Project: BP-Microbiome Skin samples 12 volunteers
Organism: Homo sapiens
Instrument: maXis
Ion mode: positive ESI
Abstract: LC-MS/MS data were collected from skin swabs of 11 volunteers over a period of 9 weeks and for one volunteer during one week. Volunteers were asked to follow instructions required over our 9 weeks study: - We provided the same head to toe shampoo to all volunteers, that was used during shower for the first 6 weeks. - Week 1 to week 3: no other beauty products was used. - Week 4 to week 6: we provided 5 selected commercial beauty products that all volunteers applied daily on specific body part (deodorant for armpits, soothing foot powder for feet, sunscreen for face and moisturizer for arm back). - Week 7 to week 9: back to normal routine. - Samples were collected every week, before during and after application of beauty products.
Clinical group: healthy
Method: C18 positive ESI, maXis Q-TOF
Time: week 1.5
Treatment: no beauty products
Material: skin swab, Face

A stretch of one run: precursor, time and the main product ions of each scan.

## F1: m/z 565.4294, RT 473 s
x=283.2617 y=1000, x=563.3580 y=150, x=562.8981 y=135, x=285.1530 y=133, x=159.1189 y=131, x=555.7143 y=129, x=284.2650 y=127, x=110.1504 y=121, x=142.9392 y=120, x=243.7962 y=120, x=95.0134 y=116, x=121.1050 y=116, x=224.1478 y=106, x=550.9025 y=106, x=109.8647 y=104, x=201.1811 y=104, x=311.2507 y=104, x=353.3312 y=104, x=173.1341 y=101, x=223.1251 y=101, x=485.4364 y=99, x=279.1391 y=97, x=283.3330 y=95, x=337.2120 y=95, x=197.2278 y=93, x=282.2579 y=93, x=317.2274 y=93, x=161.1313 y=89

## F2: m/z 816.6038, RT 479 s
x=297.2770 y=1000, x=816.6029 y=880, x=298.2732 y=398, x=250.9500 y=259, x=133.0807 y=255, x=178.1272 y=251, x=765.3980 y=243, x=299.2902 y=239, x=111.1185 y=232, x=351.2083 y=232, x=161.0153 y=224, x=391.2704 y=212, x=107.0903 y=208, x=281.2522 y=208, x=344.9772 y=205, x=376.3044 y=201, x=714.0568 y=185, x=113.0548 y=182, x=177.1102 y=182, x=250.1790 y=182, x=285.1933 y=182, x=133.1036 y=178, x=413.2495 y=178, x=503.2662 y=178, x=353.8135 y=174, x=814.5510 y=174, x=439.2139 y=170, x=547.9995 y=170

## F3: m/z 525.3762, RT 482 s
x=525.3728 y=1000, x=523.3649 y=128, x=211.0932 y=56, x=311.2801 y=49, x=226.0270 y=45, x=218.9815 y=43, x=257.2412 y=42, x=505.4141 y=42, x=297.2807 y=37, x=293.1614 y=36, x=310.2943 y=35, x=135.1135 y=32, x=311.3176 y=32, x=133.0854 y=30, x=243.1190 y=30, x=468.3244 y=30, x=260.1596 y=30, x=328.2665 y=30, x=507.4300 y=30, x=313.2603 y=29, x=314.2780 y=29, x=308.2560 y=29, x=514.9964 y=29, x=522.5898 y=29, x=141.1293 y=28, x=420.4175 y=28, x=185.1297 y=28, x=212.0881 y=26

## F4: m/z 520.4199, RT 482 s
x=309.2779 y=1000, x=310.2799 y=490, x=503.3945 y=182, x=520.4121 y=149, x=504.3977 y=103, x=311.2830 y=100, x=133.0842 y=65, x=227.1263 y=62, x=247.1385 y=60, x=505.3947 y=59, x=479.3982 y=52, x=143.1105 y=52, x=311.3282 y=52, x=133.0647 y=47, x=209.0734 y=47, x=177.1119 y=44, x=309.2341 y=44, x=303.1674 y=43, x=263.9118 y=42, x=140.0673 y=41, x=189.1135 y=41, x=197.1163 y=41, x=456.3219 y=41, x=75.0414 y=39, x=179.1709 y=39, x=239.1508 y=39, x=125.0973 y=39, x=182.8860 y=39

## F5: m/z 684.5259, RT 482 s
x=297.2776 y=1000, x=684.5222 y=260, x=298.2810 y=173, x=667.5059 y=89, x=667.4938 y=88, x=133.0837 y=73, x=669.4992 y=59, x=241.2055 y=58, x=668.5056 y=53, x=465.2365 y=51, x=682.5090 y=50, x=201.1140 y=50, x=239.7473 y=49, x=341.3108 y=48, x=175.0938 y=47, x=546.3448 y=46, x=157.0894 y=45, x=297.2124 y=45, x=211.1310 y=44, x=401.2829 y=44, x=298.0149 y=43, x=131.0635 y=43, x=177.1012 y=43, x=298.3493 y=43, x=506.3623 y=43, x=349.2147 y=42, x=236.2389 y=41, x=638.1784 y=41

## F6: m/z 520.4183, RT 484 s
x=309.2764 y=1000, x=227.1222 y=500, x=503.3978 y=443, x=189.1108 y=398, x=483.3701 y=375, x=303.1952 y=322, x=221.1491 y=273, x=239.2366 y=269, x=381.3698 y=269, x=474.6830 y=265, x=107.0678 y=258, x=381.3348 y=254, x=310.2822 y=250, x=136.0742 y=242, x=313.2769 y=242, x=520.4213 y=231, x=362.3077 y=227, x=261.1803 y=224, x=285.7008 y=216, x=265.2635 y=212, x=416.2661 y=208, x=111.1166 y=205, x=133.0829 y=201, x=479.3804 y=201, x=484.3622 y=201, x=85.1033 y=189, x=503.3053 y=189, x=510.3647 y=189

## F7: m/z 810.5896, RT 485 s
x=335.2934 y=1000, x=810.5872 y=945, x=199.1297 y=219, x=336.3000 y=209, x=379.3131 y=192, x=213.0124 y=170, x=177.1143 y=167, x=230.1308 y=167, x=392.7935 y=167, x=327.2368 y=165, x=347.2183 y=165, x=391.1916 y=162, x=117.0528 y=160, x=559.0653 y=160, x=190.1179 y=150, x=807.0897 y=147, x=659.7862 y=142, x=381.2950 y=140, x=265.1142 y=130, x=438.7182 y=127, x=283.1925 y=120, x=174.0849 y=117, x=243.1594 y=117, x=273.2484 y=117, x=430.3432 y=117, x=317.2910 y=112, x=93.0682 y=110, x=253.1434 y=110

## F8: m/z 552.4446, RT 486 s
x=297.2770 y=1000, x=298.2813 y=417, x=535.4225 y=216, x=552.4423 y=205, x=536.4409 y=116, x=299.2775 y=104, x=339.2118 y=86, x=550.6304 y=86, x=150.0634 y=84, x=297.3184 y=84, x=162.0588 y=80, x=366.1163 y=78, x=537.5555 y=78, x=178.1211 y=76, x=538.9807 y=76, x=447.8004 y=73, x=386.3312 y=70, x=537.4955 y=70, x=297.1565 y=69, x=133.0867 y=67, x=415.1955 y=67, x=297.0748 y=65, x=177.1143 y=64, x=281.1788 y=64, x=239.1378 y=60, x=275.1577 y=60, x=337.2776 y=60, x=298.3411 y=59

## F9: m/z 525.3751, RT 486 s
x=525.3765 y=1000, x=523.3561 y=267, x=176.9741 y=229, x=304.2375 y=225, x=241.1402 y=220, x=249.1738 y=220, x=131.1020 y=217, x=316.2331 y=181, x=509.4124 y=178, x=173.0268 y=169, x=227.1183 y=166, x=168.0398 y=160, x=205.1110 y=157, x=244.1813 y=157, x=444.2234 y=154, x=314.0768 y=151, x=108.9332 y=148, x=269.2834 y=148, x=309.2827 y=148, x=190.0220 y=145, x=340.2854 y=145, x=507.3729 y=142, x=257.2400 y=140, x=188.0595 y=136, x=310.2729 y=136, x=363.2917 y=136, x=479.4002 y=136, x=522.6089 y=136

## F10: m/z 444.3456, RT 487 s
x=444.3449 y=1000, x=196.1347 y=122, x=96.0899 y=86, x=359.3128 y=85, x=119.0877 y=59, x=104.0692 y=57, x=140.1013 y=56, x=235.2404 y=56, x=113.8955 y=55, x=123.1217 y=55, x=170.1156 y=54, x=297.8634 y=54, x=370.3089 y=54, x=428.3044 y=54, x=365.9414 y=53, x=94.0704 y=50, x=172.1154 y=50, x=442.3065 y=49, x=121.0963 y=48, x=414.3145 y=48, x=187.1066 y=47, x=441.3340 y=47, x=98.0977 y=46, x=175.1436 y=46, x=202.1410 y=46, x=86.0687 y=46, x=111.0745 y=46, x=117.0916 y=46

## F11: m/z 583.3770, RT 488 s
x=583.3798 y=1000, x=195.1006 y=318, x=147.1216 y=313, x=486.2997 y=266, x=219.1490 y=257, x=263.2467 y=252, x=400.7289 y=252, x=340.9642 y=248, x=142.9321 y=243, x=258.1815 y=243, x=416.2494 y=238, x=133.0875 y=229, x=311.2507 y=229, x=563.4312 y=229, x=281.2388 y=224, x=326.2989 y=215, x=299.1996 y=210, x=581.3976 y=201, x=216.0639 y=196, x=296.8932 y=196, x=274.9435 y=192, x=397.9164 y=192, x=252.8778 y=187, x=521.3947 y=187, x=240.9551 y=182, x=413.2817 y=182, x=184.8834 y=178, x=286.2585 y=173

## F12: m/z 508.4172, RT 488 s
x=297.2783 y=1000, x=298.2829 y=516, x=491.3862 y=321, x=283.1610 y=307, x=114.0929 y=298, x=295.2103 y=279, x=226.0955 y=256, x=238.9012 y=256, x=88.9774 y=251, x=243.9422 y=251, x=444.3240 y=251, x=140.0637 y=246, x=405.9391 y=246, x=443.1765 y=242, x=100.1144 y=237, x=309.2198 y=237, x=215.1707 y=233, x=235.2343 y=233, x=493.3999 y=228, x=505.3559 y=228, x=95.0831 y=223, x=271.2574 y=214, x=368.9709 y=214, x=485.3357 y=214, x=506.1154 y=214, x=79.0562 y=209, x=337.2813 y=209, x=465.8020 y=209

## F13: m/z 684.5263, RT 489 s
x=431.3003 y=1000, x=402.3420 y=820, x=233.0834 y=787, x=90.9762 y=775, x=624.5056 y=775, x=415.2264 y=753, x=323.6610 y=742, x=237.2171 y=730, x=397.2343 y=708, x=481.3460 y=685, x=95.0869 y=674, x=137.0589 y=674, x=394.2248 y=674, x=445.2502 y=674, x=223.1576 y=652, x=213.1051 y=640, x=261.1541 y=618, x=443.2725 y=595, x=281.1819 y=584, x=311.2925 y=584, x=227.1427 y=573, x=411.7471 y=573, x=319.1455 y=562, x=651.4785 y=539, x=242.8472 y=517, x=681.5154 y=517, x=297.2736 y=495, x=525.3602 y=495

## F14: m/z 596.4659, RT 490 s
x=297.2764 y=1000, x=596.4747 y=199, x=298.2773 y=182, x=580.4512 y=127, x=298.3119 y=102, x=427.2350 y=94, x=185.8875 y=89, x=298.7903 y=89, x=163.1411 y=87, x=256.8192 y=84, x=208.1371 y=83, x=111.0493 y=81, x=565.3955 y=74, x=184.8833 y=71, x=311.2995 y=68, x=177.1053 y=66, x=356.9462 y=66, x=359.1731 y=63, x=259.3005 y=62, x=296.2994 y=62, x=588.9446 y=61, x=593.3885 y=61, x=133.1058 y=59, x=203.1398 y=58, x=297.3270 y=58, x=253.2571 y=57, x=429.3579 y=57, x=456.8394 y=57

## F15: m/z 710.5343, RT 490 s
x=323.2896 y=1000, x=181.1237 y=885, x=215.1315 y=755, x=709.0131 y=611, x=95.0850 y=518, x=270.2530 y=496, x=308.2555 y=482, x=588.8046 y=475, x=97.1000 y=453, x=430.2976 y=453, x=308.1194 y=446, x=367.3571 y=446, x=187.0928 y=417, x=572.3513 y=417, x=115.0738 y=403, x=506.9249 y=403, x=324.2903 y=388, x=465.3598 y=388, x=686.2935 y=388, x=549.3401 y=381, x=621.4590 y=381, x=697.5677 y=381, x=367.3190 y=374, x=227.2027 y=367, x=125.0926 y=353, x=698.9703 y=353, x=441.2574 y=345, x=694.5047 y=338

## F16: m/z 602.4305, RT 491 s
x=80.9444 y=1000, x=128.1572 y=771, x=528.8878 y=759, x=131.0813 y=747, x=309.1669 y=735, x=397.3647 y=710, x=207.1114 y=699, x=263.2398 y=687, x=300.2889 y=663, x=121.1026 y=626, x=270.2397 y=626, x=269.2439 y=614, x=175.1301 y=590, x=471.3697 y=578, x=279.1752 y=566, x=533.2308 y=554, x=572.3984 y=542, x=508.2233 y=530, x=359.2821 y=518, x=441.2570 y=506, x=600.4529 y=494, x=255.2348 y=482, x=600.5406 y=482, x=243.1537 y=470, x=298.9172 y=470, x=569.4249 y=470, x=357.1487 y=446, x=111.0262 y=434

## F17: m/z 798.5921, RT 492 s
x=323.2919 y=1000, x=798.5977 y=896, x=714.9589 y=542, x=441.2470 y=512, x=221.1425 y=494, x=451.3150 y=433, x=436.3141 y=427, x=80.9444 y=408, x=324.2985 y=408, x=170.9617 y=396, x=527.3711 y=396, x=323.3340 y=378, x=140.0658 y=372, x=796.5765 y=366, x=133.0892 y=354, x=241.2171 y=348, x=624.4107 y=348, x=304.9414 y=342, x=188.0947 y=329, x=410.4126 y=329, x=439.3048 y=329, x=682.4912 y=329, x=177.1167 y=323, x=261.2695 y=317, x=89.0560 y=311, x=598.4136 y=311, x=758.6413 y=311, x=777.4721 y=311

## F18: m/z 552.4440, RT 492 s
x=297.2780 y=1000, x=552.4474 y=384, x=535.4217 y=331, x=298.2780 y=320, x=536.4217 y=251, x=550.6222 y=200, x=297.3355 y=144, x=236.9756 y=127, x=298.7804 y=125, x=253.0392 y=122, x=297.2224 y=122, x=161.1365 y=115, x=298.3392 y=104, x=244.8467 y=100, x=283.1693 y=98, x=429.3413 y=95, x=550.2825 y=95, x=183.0366 y=93, x=309.1956 y=89, x=139.1102 y=87, x=499.4296 y=87, x=269.2673 y=84, x=538.4874 y=84, x=89.0600 y=80, x=177.1039 y=76, x=406.1878 y=75, x=221.1312 y=73, x=310.0841 y=71

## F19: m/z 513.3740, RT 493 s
x=513.3762 y=1000, x=479.3592 y=204, x=258.8723 y=157, x=138.1413 y=154, x=123.1108 y=152, x=399.1115 y=145, x=114.1356 y=143, x=511.4432 y=138, x=345.8311 y=135, x=342.7805 y=126, x=80.9465 y=121, x=298.2757 y=121, x=481.3460 y=121, x=135.1228 y=116, x=468.7764 y=116, x=372.8345 y=109, x=479.3897 y=107, x=299.2962 y=102, x=419.9164 y=102, x=216.9359 y=100, x=455.3374 y=97, x=260.8849 y=93, x=253.1880 y=90, x=302.2060 y=90, x=315.2763 y=86, x=252.8781 y=83, x=177.1199 y=81, x=381.8708 y=81

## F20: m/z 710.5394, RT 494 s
x=323.2926 y=1000, x=283.2637 y=833, x=710.5368 y=685, x=133.0860 y=432, x=189.0999 y=261, x=521.3773 y=257, x=135.1135 y=241, x=324.3010 y=234, x=595.1470 y=234, x=284.2670 y=230, x=326.0660 y=226, x=221.1432 y=222, x=298.2860 y=218, x=227.1907 y=210, x=708.6039 y=206, x=528.8300 y=202, x=302.9183 y=198, x=227.1073 y=195, x=341.2290 y=195, x=585.3956 y=195, x=505.3293 y=191, x=230.1613 y=187, x=694.4590 y=187, x=138.9040 y=179, x=337.1066 y=179, x=661.4887 y=179, x=694.5497 y=179, x=287.2587 y=175

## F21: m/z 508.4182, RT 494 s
x=297.2786 y=1000, x=298.2827 y=706, x=138.9087 y=281, x=491.4033 y=256, x=493.4370 y=252, x=166.1002 y=244, x=184.8918 y=244, x=505.3544 y=235, x=125.0395 y=231, x=185.9014 y=231, x=298.7909 y=231, x=372.1745 y=219, x=158.0676 y=214, x=211.0645 y=210, x=469.3964 y=189, x=176.1001 y=185, x=505.4276 y=185, x=492.4042 y=181, x=149.0595 y=168, x=327.2337 y=168, x=189.1628 y=160, x=256.9567 y=160, x=489.8238 y=160, x=471.2502 y=156, x=349.1886 y=151, x=464.7092 y=151, x=506.3443 y=151, x=493.4058 y=147

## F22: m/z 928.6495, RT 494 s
x=284.2625 y=1000, x=283.2598 y=941, x=925.6786 y=737, x=925.0244 y=627, x=215.1315 y=602, x=255.2292 y=602, x=352.2302 y=602, x=928.6516 y=542, x=269.2414 y=525, x=435.2530 y=525, x=216.9184 y=500, x=408.8407 y=491, x=483.2801 y=491, x=108.0885 y=483, x=133.0831 y=475, x=123.1174 y=449, x=812.5784 y=449, x=463.1035 y=441, x=536.6395 y=432, x=878.9479 y=432, x=709.4594 y=424, x=925.6039 y=424, x=221.1284 y=415, x=239.1597 y=407, x=347.1892 y=407, x=347.7969 y=381, x=523.3447 y=381, x=725.0748 y=381

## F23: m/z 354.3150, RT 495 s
x=226.9511 y=1000, x=99.0807 y=614, x=201.1641 y=500, x=91.0502 y=482, x=216.9150 y=430, x=308.2591 y=430, x=148.9282 y=412, x=184.8833 y=412, x=145.1054 y=386, x=313.3057 y=386, x=202.9529 y=368, x=253.8333 y=351, x=331.3528 y=342, x=331.3062 y=324, x=219.8676 y=316, x=217.9175 y=307, x=80.9499 y=272

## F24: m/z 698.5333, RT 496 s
x=311.2958 y=1000, x=650.2717 y=385, x=157.1165 y=355, x=131.0746 y=349, x=696.9852 y=296, x=391.3370 y=290, x=653.0477 y=290, x=312.2755 y=284, x=463.3466 y=284, x=636.7868 y=284, x=683.4532 y=284, x=293.1644 y=278, x=515.1942 y=278, x=239.1716 y=272, x=627.8986 y=272, x=239.0025 y=266, x=305.1501 y=266, x=418.3203 y=260, x=560.4386 y=260, x=237.0825 y=254, x=426.8326 y=254, x=384.2162 y=249, x=225.9609 y=243, x=353.2451 y=237, x=524.9913 y=237, x=696.5078 y=237, x=205.1081 y=231, x=505.6726 y=219

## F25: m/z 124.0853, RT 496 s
x=124.0889 y=1000, x=109.9462 y=341

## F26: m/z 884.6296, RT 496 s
x=884.6190 y=1000, x=528.8299 y=722, x=880.6100 y=617, x=880.4336 y=591, x=846.2815 y=557, x=365.2576 y=548, x=851.0362 y=530, x=870.1528 y=530, x=269.2348 y=522, x=284.2644 y=522, x=337.2234 y=522, x=385.2931 y=522, x=218.9198 y=504, x=796.7493 y=496, x=882.6085 y=496, x=761.3343 y=487, x=866.3102 y=478, x=197.1136 y=452, x=241.2085 y=452, x=477.1984 y=435, x=881.5769 y=435, x=882.6884 y=435, x=255.2325 y=426, x=658.3989 y=426, x=419.3218 y=417, x=493.3619 y=417, x=812.6746 y=409, x=266.1903 y=383

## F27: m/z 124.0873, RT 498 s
x=124.0862 y=1000, x=106.9608 y=248

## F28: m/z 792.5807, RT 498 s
x=792.5757 y=1000, x=283.2600 y=798, x=361.3116 y=606, x=215.1285 y=565, x=504.6902 y=383, x=255.2323 y=378, x=283.3166 y=357, x=98.0958 y=295, x=227.2008 y=290, x=315.2655 y=290, x=343.2847 y=290, x=173.1290 y=285, x=260.2429 y=285, x=323.2433 y=280, x=245.2108 y=270, x=340.1684 y=270, x=364.7941 y=270, x=677.4542 y=270, x=269.2379 y=259, x=518.9332 y=259, x=718.7770 y=254, x=117.0658 y=249, x=133.0868 y=249, x=293.1715 y=249, x=319.1993 y=244, x=471.1680 y=244, x=234.2385 y=238, x=406.7650 y=238

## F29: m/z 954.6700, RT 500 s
x=309.2799 y=1000, x=954.6794 y=426, x=329.0409 y=361, x=105.0490 y=349, x=632.1349 y=343, x=281.2521 y=337, x=951.6536 y=337, x=216.1252 y=331, x=950.9652 y=331, x=517.1996 y=320, x=425.3020 y=314, x=486.3828 y=308, x=605.2714 y=308, x=611.3217 y=302, x=284.8273 y=296, x=311.2892 y=296, x=445.7119 y=296, x=227.1518 y=290, x=895.5441 y=284, x=345.9340 y=272, x=436.9751 y=272, x=463.3389 y=272, x=329.1996 y=266, x=215.1217 y=260, x=513.3459 y=260, x=605.4768 y=260, x=677.4844 y=260, x=310.7387 y=254

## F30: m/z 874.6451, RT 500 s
x=311.2955 y=1000, x=312.2974 y=848, x=874.6489 y=652, x=273.8933 y=275, x=255.2324 y=242, x=494.8732 y=232, x=193.9945 y=219, x=311.3633 y=215, x=547.1442 y=215, x=135.1112 y=205, x=499.3632 y=205, x=843.3001 y=199, x=125.1307 y=195, x=326.9030 y=195, x=540.7921 y=195, x=146.0939 y=192, x=419.6883 y=192, x=133.0856 y=185, x=247.1229 y=185, x=296.9245 y=179, x=309.2901 y=179, x=288.1590 y=176, x=871.6166 y=176, x=373.2645 y=172, x=216.1383 y=166, x=702.6609 y=166, x=305.8734 y=162, x=355.2138 y=162

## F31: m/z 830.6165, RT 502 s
x=311.2939 y=1000, x=830.6181 y=716, x=312.2972 y=291, x=133.0855 y=262, x=177.1096 y=231, x=827.5580 y=135, x=146.0869 y=129, x=159.1043 y=125, x=89.0583 y=120, x=239.1017 y=116, x=311.3498 y=111, x=311.8200 y=105, x=730.5624 y=105, x=283.2234 y=104, x=827.6050 y=102, x=131.0705 y=98, x=169.1193 y=98, x=193.1180 y=98, x=313.2997 y=95, x=365.2810 y=95, x=544.4977 y=95, x=259.9838 y=93, x=312.2589 y=93, x=501.0891 y=93, x=255.1693 y=91, x=167.0652 y=89, x=441.2924 y=89, x=542.2363 y=89

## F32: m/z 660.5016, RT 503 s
x=660.4948 y=1000, x=362.3102 y=651, x=643.4814 y=619, x=507.4058 y=434, x=466.7692 y=428, x=111.1251 y=421, x=117.0854 y=408, x=181.1243 y=408, x=261.1229 y=408, x=644.5227 y=408, x=268.1697 y=401, x=313.2891 y=382, x=331.1875 y=382, x=252.8747 y=375, x=253.2264 y=368, x=481.3947 y=362, x=99.0434 y=355, x=513.1854 y=355, x=125.0953 y=349, x=328.2563 y=342, x=658.4663 y=342, x=178.1296 y=335, x=109.1017 y=329, x=348.7881 y=329, x=538.6870 y=329, x=643.5793 y=329, x=215.1222 y=322, x=283.1599 y=316

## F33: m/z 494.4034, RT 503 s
x=89.0591 y=1000, x=449.3708 y=948, x=494.4022 y=906, x=346.8046 y=792, x=123.1154 y=729, x=273.8148 y=646, x=189.1549 y=635, x=195.1178 y=615, x=239.2431 y=615, x=99.1226 y=594, x=201.1140 y=594, x=109.1017 y=583, x=109.0664 y=552, x=178.1084 y=552, x=239.1494 y=552, x=450.4265 y=542, x=362.7247 y=531, x=450.3828 y=531, x=452.3651 y=531, x=492.3036 y=531, x=177.1255 y=521, x=241.1472 y=521, x=256.2279 y=500, x=465.7648 y=500, x=83.0510 y=490, x=326.2999 y=490, x=270.3128 y=469, x=492.3609 y=458

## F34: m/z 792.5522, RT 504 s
x=307.2662 y=1000, x=510.5094 y=1000, x=283.2636 y=969, x=783.5516 y=969, x=312.3087 y=922, x=329.2476 y=922, x=311.2888 y=906, x=187.1398 y=891, x=459.8416 y=875, x=227.8842 y=797, x=237.2241 y=781, x=456.6754 y=781, x=755.3356 y=781, x=498.3473 y=765, x=507.2838 y=765, x=755.4803 y=765, x=267.2427 y=734, x=346.3272 y=734, x=621.4019 y=719, x=255.2328 y=703, x=745.2781 y=703, x=757.5500 y=703, x=371.2514 y=687, x=698.6208 y=687, x=788.5724 y=687, x=213.1842 y=672, x=772.1413 y=672, x=457.7976 y=656

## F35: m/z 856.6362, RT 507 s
x=297.2797 y=1000, x=337.3081 y=803, x=856.6380 y=793, x=455.2724 y=568, x=853.5803 y=493, x=189.0069 y=352, x=259.1473 y=305, x=168.0401 y=301, x=621.4501 y=301, x=160.1212 y=296, x=346.8002 y=286, x=216.1314 y=272, x=221.1372 y=268, x=233.1779 y=268, x=265.1728 y=263, x=281.2542 y=258, x=338.3098 y=258, x=87.0416 y=249, x=255.2378 y=249, x=269.1500 y=249, x=265.1372 y=244, x=293.1137 y=244, x=575.3190 y=244, x=420.8863 y=239, x=792.4565 y=239, x=133.0853 y=235, x=599.4368 y=235, x=615.4484 y=230

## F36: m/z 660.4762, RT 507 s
x=660.4769 y=1000, x=313.3016 y=109, x=312.2918 y=107, x=650.9875 y=104, x=155.0991 y=89, x=482.9260 y=87, x=375.1975 y=86, x=249.2117 y=73, x=134.0848 y=70, x=227.2090 y=70, x=170.1236 y=69, x=242.8538 y=69, x=386.2652 y=69, x=196.1351 y=65, x=359.2378 y=65, x=334.2836 y=64, x=468.3975 y=64, x=454.2731 y=62, x=227.1251 y=61, x=229.1489 y=61, x=249.8649 y=58, x=307.2655 y=58, x=333.1034 y=57, x=470.3960 y=57, x=283.1694 y=55, x=595.3456 y=55, x=314.3094 y=53, x=470.3399 y=52

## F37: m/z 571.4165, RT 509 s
x=571.4161 y=1000, x=312.3003 y=108, x=313.3027 y=91, x=311.2968 y=86, x=95.0889 y=68, x=203.0238 y=62, x=410.1676 y=62, x=538.9622 y=58, x=412.6596 y=57, x=423.3079 y=57, x=486.8434 y=57, x=552.4761 y=57, x=239.1778 y=56, x=188.8264 y=55, x=388.8478 y=55, x=113.0738 y=54, x=315.1841 y=53, x=332.2582 y=51, x=551.7988 y=51, x=513.3280 y=50, x=261.0483 y=49, x=330.3188 y=49, x=275.1677 y=48, x=503.9041 y=48, x=553.9349 y=48, x=213.0443 y=47, x=155.1071 y=46, x=166.0897 y=45

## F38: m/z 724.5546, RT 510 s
x=337.3120 y=1000, x=724.5516 y=380, x=338.3099 y=212, x=133.0899 y=137, x=721.4614 y=133, x=707.5665 y=118, x=89.0579 y=117, x=119.0824 y=103, x=232.1135 y=90, x=376.1657 y=88, x=707.5218 y=88, x=177.1091 y=87, x=221.1447 y=84, x=222.1819 y=84, x=421.6614 y=84, x=215.1387 y=80, x=337.3618 y=80, x=297.2811 y=79, x=471.3793 y=79, x=145.0816 y=78, x=283.2596 y=78, x=335.2947 y=76, x=412.3610 y=76, x=705.5194 y=76, x=722.5470 y=76, x=309.2934 y=72, x=709.5276 y=71, x=436.7137 y=69

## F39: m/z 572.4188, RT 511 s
x=572.4139 y=1000, x=200.9529 y=378, x=460.6849 y=367, x=251.2808 y=333, x=157.0892 y=316, x=273.7977 y=316, x=297.2737 y=305, x=569.3739 y=305, x=135.1180 y=283, x=340.8139 y=283, x=570.4512 y=283, x=521.4359 y=266, x=535.3917 y=254, x=279.8738 y=249, x=513.3734 y=237, x=538.4827 y=226, x=299.0484 y=220, x=337.2961 y=220, x=225.1580 y=203, x=383.2197 y=203, x=536.4272 y=203, x=429.2884 y=198, x=414.8636 y=192, x=477.7975 y=192, x=555.3960 y=181, x=168.0452 y=175, x=296.1779 y=169, x=507.3777 y=169

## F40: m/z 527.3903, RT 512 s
x=527.3897 y=1000, x=259.1472 y=125, x=177.1091 y=114, x=506.2722 y=110, x=414.7786 y=108, x=256.8290 y=103, x=402.1032 y=101, x=525.4200 y=101, x=217.0968 y=99, x=509.3813 y=99, x=365.1433 y=97, x=524.4407 y=94, x=219.1844 y=92, x=271.2477 y=88, x=418.2231 y=86, x=99.9772 y=81, x=341.2985 y=79, x=144.0895 y=77, x=497.3258 y=77, x=216.9269 y=75, x=293.1476 y=75, x=361.7854 y=75, x=524.1085 y=75, x=257.2115 y=74, x=510.3865 y=74, x=519.6714 y=74, x=524.8460 y=74, x=311.1701 y=72

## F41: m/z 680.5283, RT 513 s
x=337.3085 y=1000, x=680.5259 y=527, x=662.4354 y=348, x=443.2863 y=286, x=676.9584 y=259, x=211.9928 y=250, x=227.1943 y=250, x=239.1476 y=250, x=380.8384 y=250, x=327.3095 y=241, x=339.3136 y=241, x=469.3856 y=237, x=129.0865 y=232, x=359.7961 y=228, x=177.1041 y=219, x=253.1123 y=219, x=287.0871 y=219, x=494.0912 y=219, x=89.0601 y=214, x=175.1334 y=210, x=291.1603 y=210, x=529.3105 y=210, x=290.1740 y=205, x=313.2572 y=205, x=677.7448 y=205, x=249.1429 y=201, x=255.2231 y=196, x=336.0492 y=196

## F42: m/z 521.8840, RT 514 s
x=101.0716 y=1000, x=173.1501 y=891, x=311.2934 y=863, x=410.7646 y=822, x=215.1478 y=794, x=312.2903 y=794, x=232.1775 y=767, x=309.2169 y=767, x=172.9827 y=712, x=190.9031 y=712, x=301.2186 y=671, x=463.4034 y=671, x=243.1826 y=644, x=175.1308 y=630, x=268.2607 y=616, x=386.8129 y=616, x=520.3795 y=616, x=232.2108 y=589, x=368.2999 y=589, x=381.3242 y=589, x=228.2023 y=562, x=337.0302 y=562, x=270.3061 y=548, x=513.8652 y=548, x=519.3959 y=548, x=184.8946 y=507, x=210.1184 y=507, x=244.8159 y=493

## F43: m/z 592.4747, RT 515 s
x=337.3107 y=1000, x=592.4763 y=404, x=338.3060 y=373, x=575.4597 y=312, x=337.3445 y=269, x=364.8013 y=242, x=200.8626 y=235, x=369.3031 y=231, x=258.2549 y=215, x=307.1851 y=208, x=139.1100 y=200, x=269.2344 y=196, x=295.1488 y=192, x=354.8861 y=192, x=253.2287 y=188, x=138.9038 y=185, x=154.1307 y=181, x=263.1918 y=181, x=337.0915 y=181, x=445.3469 y=181, x=230.1488 y=177, x=335.9063 y=177, x=355.2470 y=177, x=548.8745 y=173, x=218.9283 y=169, x=151.0708 y=165, x=278.2397 y=165, x=580.4270 y=165

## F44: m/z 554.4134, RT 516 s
x=551.6185 y=1000, x=173.1495 y=974, x=131.0677 y=910, x=486.8295 y=910, x=223.1930 y=808, x=119.0896 y=769, x=308.9572 y=769, x=433.8178 y=769, x=139.0724 y=744, x=250.2194 y=744, x=269.7171 y=731, x=138.1362 y=718, x=464.6906 y=693, x=182.1228 y=680, x=249.1420 y=680, x=402.7405 y=680, x=515.3380 y=680, x=350.8799 y=641, x=551.4057 y=641, x=89.0560 y=628, x=327.2543 y=628, x=113.1329 y=616, x=390.3815 y=616, x=308.2273 y=603, x=306.2724 y=590, x=369.2644 y=590, x=223.0564 y=577, x=552.6547 y=577

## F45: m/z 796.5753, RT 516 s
x=255.2315 y=1000, x=794.5935 y=725, x=95.0830 y=581, x=410.4096 y=467, x=409.4010 y=443, x=243.1567 y=431, x=213.1630 y=419, x=131.0836 y=389, x=256.2361 y=389, x=498.3893 y=377, x=354.2318 y=365, x=363.3261 y=365, x=547.3844 y=347, x=248.9914 y=341, x=473.2058 y=341, x=245.1480 y=335, x=157.1188 y=323, x=495.4159 y=323, x=171.1437 y=317, x=241.2109 y=317, x=281.2451 y=317, x=285.1592 y=311, x=566.5253 y=305, x=793.5966 y=305, x=133.0804 y=299, x=414.6725 y=299, x=781.5461 y=293, x=184.8845 y=287

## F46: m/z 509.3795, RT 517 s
x=509.3728 y=1000, x=336.7991 y=386, x=186.8806 y=307, x=381.3221 y=298, x=492.5307 y=274, x=80.9480 y=260, x=354.8120 y=256, x=318.7938 y=246, x=192.1735 y=242, x=381.8075 y=237, x=184.8885 y=233, x=296.7934 y=228, x=428.3860 y=228, x=499.8772 y=228, x=129.0838 y=219, x=120.9889 y=214, x=331.7904 y=214, x=342.7647 y=214, x=244.8423 y=205, x=84.0810 y=200, x=507.3722 y=200, x=303.8143 y=195, x=469.3778 y=191, x=470.3754 y=191, x=297.2148 y=186, x=396.1926 y=186, x=507.4269 y=186, x=124.0342 y=181

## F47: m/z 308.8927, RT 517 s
x=308.8943 y=1000, x=293.1776 y=857, x=158.9627 y=753, x=292.2423 y=636, x=280.9784 y=597, x=129.0499 y=558, x=242.8501 y=506

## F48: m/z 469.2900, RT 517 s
x=469.2867 y=1000, x=467.3460 y=167, x=242.8414 y=163, x=285.0660 y=150, x=302.8297 y=150, x=145.1008 y=143, x=184.8863 y=139, x=400.8011 y=139, x=454.4046 y=137, x=410.7481 y=121, x=424.7084 y=117, x=452.4531 y=113, x=303.0082 y=111, x=322.8539 y=111, x=466.3648 y=106, x=239.1474 y=102, x=384.7548 y=102, x=297.2568 y=100, x=395.7902 y=100, x=425.2986 y=100, x=451.3628 y=95, x=467.2754 y=95, x=440.7197 y=91, x=252.8655 y=89, x=331.2448 y=89, x=382.7647 y=89, x=317.2879 y=87, x=403.0609 y=87

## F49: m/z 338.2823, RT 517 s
x=338.2784 y=1000, x=263.0954 y=678, x=282.2135 y=678, x=140.9027 y=586, x=191.9068 y=586, x=203.0042 y=575, x=323.2291 y=575, x=269.1109 y=529, x=302.8318 y=529, x=280.9026 y=402, x=266.1903 y=379

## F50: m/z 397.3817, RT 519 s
x=397.3849 y=1000, x=176.9726 y=641, x=95.0831 y=632, x=137.1358 y=615, x=141.0913 y=607, x=133.0806 y=530, x=238.9718 y=530, x=104.0672 y=479, x=145.1006 y=427, x=300.2871 y=419, x=105.0633 y=402, x=135.1203 y=402, x=236.9877 y=393, x=284.8039 y=393, x=161.1277 y=367, x=294.8927 y=367, x=257.2304 y=359, x=109.0930 y=350, x=154.9759 y=350, x=307.7951 y=350, x=395.3374 y=342, x=329.8311 y=333, x=214.8820 y=299, x=343.2991 y=291, x=189.1652 y=273, x=379.3183 y=239, x=379.0241 y=188

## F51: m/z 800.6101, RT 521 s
x=413.2654 y=1000, x=133.0874 y=763, x=325.3086 y=651, x=325.2964 y=592, x=111.1101 y=396, x=214.1366 y=379, x=326.3202 y=349, x=569.3589 y=337, x=448.7176 y=325, x=498.7182 y=325, x=783.5820 y=325, x=269.2441 y=320, x=465.2526 y=320, x=517.1089 y=320, x=393.3727 y=314, x=410.4170 y=314, x=436.4058 y=314, x=797.5258 y=314, x=357.9008 y=302, x=448.3092 y=302, x=230.9849 y=290, x=665.5070 y=290, x=279.1787 y=284, x=392.2930 y=284, x=509.3313 y=284, x=519.3445 y=278, x=578.4647 y=272, x=639.7296 y=266
